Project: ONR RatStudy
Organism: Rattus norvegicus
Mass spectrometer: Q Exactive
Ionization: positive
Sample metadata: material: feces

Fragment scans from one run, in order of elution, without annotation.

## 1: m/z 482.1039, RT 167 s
[{81.0701, 31};{86.0966, 23};{95.0857, 24};{99.0805, 30};{107.0855, 23};{108.0808, 30};{109.1011, 32};{120.0807, 22};{121.1012, 20};{180.1021, 42};{181.1049, 20};{252.0316, 167};{253.0342, 25};{315.1140, 26};{317.0945, 29};{331.1100, 29};{333.1256, 179};{334.1287, 40};{359.1054, 1000};{360.1085, 239};{376.1076, 30};{377.1156, 278};{378.1185, 79};{395.1263, 26};{400.1343, 21}]

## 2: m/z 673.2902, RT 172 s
[{83.0857, 24};{126.0912, 27};{180.1018, 36};{271.1434, 33};{285.1587, 51};{343.1653, 347};{344.1729, 1000};{345.1763, 196};{469.2565, 36};{548.2064, 32};{673.2899, 105}]

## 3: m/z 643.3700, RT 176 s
[{70.0655, 31};{72.0811, 27};{73.0287, 25};{86.0966, 54};{89.0597, 34};{95.0856, 25};{108.0806, 42};{120.0808, 26};{124.0751, 45};{138.0913, 127};{164.0707, 29};{166.0862, 369};{167.0903, 39};{168.1019, 78};{180.1019, 960};{181.1054, 93};{182.0812, 39};{245.1647, 171};{246.1680, 28};{287.1754, 21};{305.1853, 1000};{306.1885, 181}]

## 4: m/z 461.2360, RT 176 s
[{81.0701, 30};{99.0804, 25};{109.1011, 26};{126.0914, 33};{139.0500, 25};{140.0681, 22};{157.0609, 127};{180.1019, 1000};{181.1054, 105};{305.1855, 71}]

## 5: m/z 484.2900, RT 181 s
[{69.0703, 603};{81.0700, 898};{93.0701, 619};{95.0856, 980};{97.0650, 536};{99.0806, 572};{105.0698, 614};{107.0855, 958};{109.1012, 986};{110.0714, 949};{119.0856, 759};{121.1012, 741};{123.0805, 548};{125.0963, 592};{133.1010, 653};{135.1167, 532};{141.0911, 615};{145.1013, 877};{147.1171, 809};{156.0768, 629};{157.1014, 516};{159.1169, 771};{171.1170, 948};{173.1325, 512};{183.1170, 608};{197.1326, 600};{199.1482, 498};{201.1275, 555};{251.1795, 566};{269.1894, 773};{297.2196, 477};{299.2361, 537};{377.2852, 606};{395.2957, 1000};{413.3071, 945};{466.2896, 596}]

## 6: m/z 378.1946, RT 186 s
[{119.0855, 22};{133.1012, 86};{145.1012, 40};{159.1170, 37};{215.1796, 1000};{216.1830, 192};{261.1846, 45};{281.1143, 26};{297.1512, 187};{298.1545, 40};{343.1572, 59};{361.1080, 41}]

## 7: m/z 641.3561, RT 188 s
[{55.0548, 28};{83.0856, 50};{89.0598, 31};{108.0808, 164};{126.0914, 180};{133.0860, 22};{136.0758, 40};{150.0914, 323};{151.0945, 27};{168.1020, 667};{169.1057, 57};{178.0864, 325};{179.0898, 35};{180.1021, 39};{196.0969, 226};{197.1002, 25};{233.1648, 33};{261.1613, 25};{275.1752, 330};{276.1784, 49};{285.1600, 22};{293.1857, 114};{303.1697, 495};{304.1731, 88};{321.1808, 1000};{322.1838, 170};{333.0626, 259};{484.2442, 52}]

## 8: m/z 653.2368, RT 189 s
[{70.0654, 34};{72.0812, 24};{73.0287, 40};{86.0965, 30};{87.0439, 24};{89.0598, 68};{133.0858, 23};{168.1019, 33};{180.1021, 118};{303.1689, 21};{315.1677, 28};{321.1807, 35};{333.0626, 762};{334.0654, 104};{343.1629, 1000};{344.1662, 185}]

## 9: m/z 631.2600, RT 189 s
[{70.0656, 25};{73.0287, 50};{80.0546, 23};{86.0966, 26};{89.0598, 85};{92.0496, 25};{108.0447, 46};{126.0915, 25};{133.0861, 30};{156.0115, 196};{156.0770, 174};{180.1019, 104};{181.1050, 24};{218.0231, 47};{245.1034, 57};{311.0804, 1000};{312.0827, 116};{321.1733, 24}]

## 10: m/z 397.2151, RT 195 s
[{55.0548, 40};{81.0701, 26};{83.0857, 77};{84.0809, 26};{93.0699, 20};{95.0855, 29};{107.0856, 28};{109.1011, 21};{119.0856, 21};{121.1010, 30};{126.0913, 104};{145.1013, 27};{147.1168, 22};{157.1008, 23};{159.1166, 31};{161.0962, 24};{166.0863, 52};{215.1794, 36};{251.1790, 25};{258.1125, 31};{269.1896, 116};{270.1932, 30};{272.1278, 1000};{273.1312, 175};{291.1696, 22};{315.1956, 110};{316.1986, 32};{333.1143, 38};{397.2131, 85}]

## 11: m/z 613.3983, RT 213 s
[{83.0856, 25};{89.0597, 24};{122.0964, 168};{126.0913, 56};{164.1070, 102};{180.1019, 454};{181.1057, 65};{182.1176, 1000};{183.1211, 94};{247.1805, 193};{248.1831, 27};{289.1907, 53};{303.1695, 30};{304.1732, 27};{305.1845, 39};{307.2012, 703};{308.2041, 126}]

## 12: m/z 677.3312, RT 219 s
[{83.0856, 35};{89.0597, 21};{126.0913, 142};{180.1019, 1000};{181.1053, 109};{303.1697, 508};{304.1729, 90};{305.1848, 78};{324.1079, 49}]

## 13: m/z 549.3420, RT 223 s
[{227.1543, 27};{285.1590, 21};{299.1747, 378};{300.1822, 1000};{301.1859, 179};{424.2592, 56};{425.2667, 103};{426.2706, 26};{549.3413, 291}]

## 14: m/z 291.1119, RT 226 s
[{81.0700, 31};{95.0856, 34};{113.9636, 31};{161.0598, 114};{162.0631, 137};{213.0923, 29};{222.0972, 43};{244.1410, 26};{289.0966, 1000};{291.1122, 956}]

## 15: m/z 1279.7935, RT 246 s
[{62.9651, 50};{159.1170, 75};{206.9869, 66};{407.1675, 259};{409.1825, 1000};{410.1853, 132};{425.1821, 85};{427.1931, 941};{428.1953, 326};{445.2015, 463};{463.2144, 128};{492.1965, 80}]

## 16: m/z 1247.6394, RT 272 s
[{180.1019, 439};{181.1051, 32};{252.0318, 35};{293.0943, 20};{305.0945, 21};{321.1263, 26};{329.0936, 28};{333.1256, 96};{347.1050, 198};{348.1080, 23};{359.1054, 231};{360.1085, 28};{363.1221, 28};{365.1159, 1000};{366.1191, 129};{377.1158, 57};{388.1320, 23};{401.1176, 23};{472.1894, 97};{526.2014, 30};{651.2839, 339};{652.2875, 94}]

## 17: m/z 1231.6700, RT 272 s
[{180.1024, 43};{224.0597, 116};{242.0707, 20};{331.1317, 113};{349.1435, 1000};{350.1463, 122};{367.1540, 280};{368.1578, 37};{385.1423, 105};{411.1978, 138};{429.2072, 70};{456.2179, 65};{510.2291, 107};{635.3130, 23}]

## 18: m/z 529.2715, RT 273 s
[{81.0700, 31};{95.0857, 27};{107.0855, 24};{109.1010, 31};{133.1012, 23};{140.0681, 176};{157.1013, 26};{159.1166, 23};{335.1446, 22};{337.1607, 31};{345.2413, 28};{361.2354, 31};{363.1779, 23};{395.1667, 22};{407.1669, 42};{409.1824, 98};{410.1853, 44};{411.1982, 799};{412.2014, 227};{427.1920, 50};{428.2026, 37};{429.2085, 869};{430.2117, 244};{446.2118, 74};{447.2191, 1000};{448.2220, 300};{452.2225, 42};{464.2180, 26};{465.2273, 39};{470.2351, 178};{471.2385, 54};{488.2451, 155};{489.2527, 52};{493.3318, 35};{511.3402, 82};{512.3453, 32}]

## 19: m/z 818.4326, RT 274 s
[{81.0700, 42};{135.1164, 35};{157.1009, 39};{159.1169, 27};{203.1064, 266};{204.1098, 32};{275.0360, 44};{285.1852, 22};{293.0976, 28};{363.1758, 39};{395.1662, 28};{407.1668, 76};{409.1822, 207};{410.1846, 54};{411.1982, 1000};{412.2013, 275};{413.2652, 66};{427.1934, 30};{429.2078, 280};{429.2581, 30};{430.2120, 64};{443.1861, 65};{446.2075, 27};{741.3794, 28}]

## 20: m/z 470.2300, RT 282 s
[{69.0702, 480};{81.0700, 707};{93.0699, 563};{95.0856, 861};{105.0698, 365};{107.0854, 804};{109.1012, 1000};{119.0856, 475};{121.1012, 856};{123.1168, 493};{133.1011, 537};{135.1167, 524};{145.1012, 633};{147.1168, 588};{149.0963, 512};{149.1327, 385};{153.0911, 353};{157.1012, 460};{159.1168, 833};{161.1328, 373};{171.1169, 436};{173.1323, 524};{187.1476, 349};{199.1483, 417};{253.1950, 326};{291.1941, 423};{299.2001, 701};{399.2887, 685};{400.1565, 597};{407.2942, 413};{411.1983, 839};{425.3031, 350};{428.1212, 404};{429.2079, 661};{447.2185, 550};{453.2943, 559}]

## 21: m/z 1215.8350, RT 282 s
[{259.1802, 28};{395.2246, 147};{413.2361, 899};{414.2394, 196};{431.2467, 1000};{432.2505, 117};{449.2560, 346};{450.2622, 33};{467.2693, 131};{780.2410, 28};{823.5384, 53};{876.3260, 33};{1097.8218, 29};{1142.9529, 32}]

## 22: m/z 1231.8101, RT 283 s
[{408.1731, 28};{409.1838, 187};{410.1907, 64};{411.1982, 1000};{412.2021, 173};{427.1923, 26};{428.2023, 68};{429.2086, 537};{430.2123, 119};{443.1884, 32};{446.2049, 25};{447.2198, 93};{528.3345, 22}]

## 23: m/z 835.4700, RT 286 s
[{86.0965, 37};{89.0597, 32};{95.0858, 28};{107.0856, 28};{109.1010, 30};{132.1017, 40};{145.1013, 48};{147.1172, 39};{180.1016, 35};{285.1836, 145};{286.1874, 31};{309.2571, 76};{337.2523, 31};{343.1351, 34};{353.1576, 32};{355.1717, 255};{355.2648, 99};{356.1731, 67};{359.1287, 45};{371.1680, 112};{373.1829, 84};{373.2733, 109};{385.1452, 76};{387.1617, 46};{407.1689, 37};{409.1854, 134};{413.2670, 100};{414.2697, 94};{415.1908, 30};{418.2362, 42};{427.1908, 198};{445.2037, 1000};{445.3021, 152};{446.2076, 250};{463.2145, 177};{835.4785, 103}]

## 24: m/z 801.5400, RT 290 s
[{355.2632, 53};{356.2657, 69};{357.2699, 43};{373.2733, 36};{374.2760, 59};{375.2799, 29};{387.2144, 25};{409.3153, 25};{411.2505, 1000};{412.2538, 259};{413.2657, 213};{414.2682, 43};{437.1935, 497};{438.1968, 114}]

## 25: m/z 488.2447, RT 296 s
[{69.0702, 20};{81.0701, 27};{93.0698, 29};{95.0856, 42};{107.0854, 45};{109.1012, 55};{119.0857, 24};{121.1012, 43};{123.1170, 30};{133.1013, 23};{135.1168, 26};{147.1167, 22};{149.0962, 36};{149.1326, 26};{159.1168, 20};{165.0912, 38};{187.1118, 124};{203.1070, 28};{267.1745, 29};{335.1449, 32};{407.1667, 29};{409.1823, 158};{410.1849, 49};{411.1982, 1000};{412.2014, 320};{427.1932, 111};{428.1955, 35};{429.2087, 785};{430.2119, 271};{441.1728, 24};{447.2192, 185};{448.2218, 58};{452.2250, 34};{465.2309, 33}]

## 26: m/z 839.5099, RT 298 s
[{357.2787, 29};{407.1666, 22};{409.1819, 155};{410.1844, 37};{411.1981, 1000};{412.2014, 243};{425.1774, 21};{427.1927, 127};{428.1971, 34};{429.2086, 773};{430.2118, 175};{441.1720, 24};{445.2032, 49};{446.2063, 56};{447.2179, 96};{448.2210, 23};{452.2234, 28};{465.2298, 25}]

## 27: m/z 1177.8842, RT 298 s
[{81.0700, 29};{135.1168, 42};{147.1168, 22};{149.1325, 27};{161.1325, 28};{175.1481, 32};{189.1636, 31};{195.1379, 47};{201.1637, 20};{203.1795, 21};{215.1796, 57};{221.1537, 41};{229.1950, 30};{243.2105, 33};{247.1691, 29};{275.2003, 23};{321.2574, 38};{339.2684, 115};{357.2790, 1000};{358.2823, 170};{375.2892, 65}]

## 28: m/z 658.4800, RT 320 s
[{73.0287, 23};{87.0442, 24};{89.0598, 190};{95.0856, 23};{133.0859, 117};{177.1120, 24};{187.1118, 34};{227.2007, 1000};{228.2041, 134}]

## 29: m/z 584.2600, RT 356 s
[{73.0287, 27};{89.0598, 43};{133.0863, 25};{211.0867, 30};{227.1183, 50};{269.1040, 25};{271.1083, 26};{271.1432, 24};{282.2767, 46};{283.2807, 32};{286.1308, 249};{287.1346, 42};{297.1234, 23};{299.1384, 1000};{300.1418, 107};{584.2648, 31}]

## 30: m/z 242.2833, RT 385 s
[{57.0703, 29};{71.0859, 31};{114.9565, 441};{116.9720, 27};{128.9591, 22};{132.9670, 152};{160.9491, 65};{176.9591, 22};{178.9599, 1000};{196.9701, 90};{201.9760, 184};{226.0797, 21};{242.2845, 223}]

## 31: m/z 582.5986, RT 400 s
[{66.0153, 25};{73.0291, 44};{89.0596, 38};{118.1273, 30};{199.1749, 31};{205.7995, 39};{254.2475, 34};{280.2636, 53};{281.2948, 392};{282.2776, 1000};{283.2834, 163};{285.2317, 32};{299.3063, 287};{344.6545, 37};{523.3782, 40};{537.5364, 257};{538.5431, 66}]

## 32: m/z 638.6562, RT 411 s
[{65.9075, 43};{271.1137, 65};{309.3260, 403};{310.3090, 1000};{311.3123, 257};{314.3166, 70};{327.3366, 307};{593.5923, 67}]

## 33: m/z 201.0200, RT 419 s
[{56.0501, 34};{114.9566, 149};{121.9658, 23};{132.9665, 71};{135.9818, 57};{177.0085, 26};{178.0037, 1000};{178.9593, 174};{201.0197, 83}]

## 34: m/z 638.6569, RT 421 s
[{91.0571, 37};{93.9769, 33};{104.0196, 34};{217.0565, 34};{230.8312, 45};{309.3269, 333};{310.3091, 1000};{311.3124, 189};{314.9109, 35};{327.3366, 261};{328.3398, 61};{339.3419, 32};{345.1213, 45};{434.8757, 37};{447.3997, 53};{499.2390, 45};{593.5959, 159}]

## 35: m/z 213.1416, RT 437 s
[{64.0162, 405};{88.0759, 125};{89.0597, 36};{95.0854, 35};{127.9532, 1000};{129.0475, 76};{130.9166, 91};{133.0866, 30};{145.0426, 148};{148.9272, 632};{148.9769, 23};{171.9431, 552};{179.1003, 20};{189.0089, 20};{189.8801, 32};{190.0027, 184};{190.9375, 105};{190.9877, 156};{191.0243, 153};{195.1321, 78};{197.1106, 31};{213.1418, 602}]

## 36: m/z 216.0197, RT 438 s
[{62.9821, 23};{64.0163, 172};{70.0654, 33};{80.9482, 138};{90.9766, 38};{107.9668, 93};{129.9516, 346};{148.9772, 171};{150.9256, 205};{157.0256, 22};{160.9771, 30};{162.9930, 73};{173.9413, 181};{174.9430, 29};{175.0344, 23};{192.0029, 50};{192.0189, 307};{192.9531, 361};{193.0033, 1000};{194.0185, 209};{216.0198, 108}]

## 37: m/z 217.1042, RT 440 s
[{62.9824, 23};{80.9480, 218};{90.9767, 107};{92.9349, 23};{94.9822, 23};{98.9236, 23};{107.9669, 138};{135.0915, 42};{148.9774, 165};{162.9934, 44};{164.9899, 28};{176.1184, 26};{192.9367, 38};{192.9530, 222};{193.0031, 849};{194.0186, 210};{194.9515, 317};{195.0011, 621};{217.1048, 1000}]

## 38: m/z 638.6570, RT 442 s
[{309.3257, 355};{310.3091, 1000};{311.3130, 182};{327.3362, 289};{328.3384, 33};{593.6014, 147};{594.5983, 62}]

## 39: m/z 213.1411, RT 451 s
[{62.9821, 26};{64.0162, 534};{65.0196, 24};{88.0759, 81};{89.0599, 35};{127.9532, 1000};{129.0478, 129};{130.9165, 95};{145.0432, 148};{148.9272, 703};{148.9777, 28};{171.9431, 550};{189.0077, 34};{190.0036, 164};{190.9381, 29};{190.9872, 118};{191.0062, 39};{191.0230, 207};{195.1314, 86};{213.1417, 570}]

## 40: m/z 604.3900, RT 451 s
[{56.0868, 22};{87.0442, 406};{121.0646, 168};{163.0747, 62};{177.1273, 1000};{178.1305, 49};{207.1017, 583};{208.1050, 34};{217.1225, 29};{219.1383, 45};{263.1637, 547};{264.1674, 121};{325.8492, 28}]
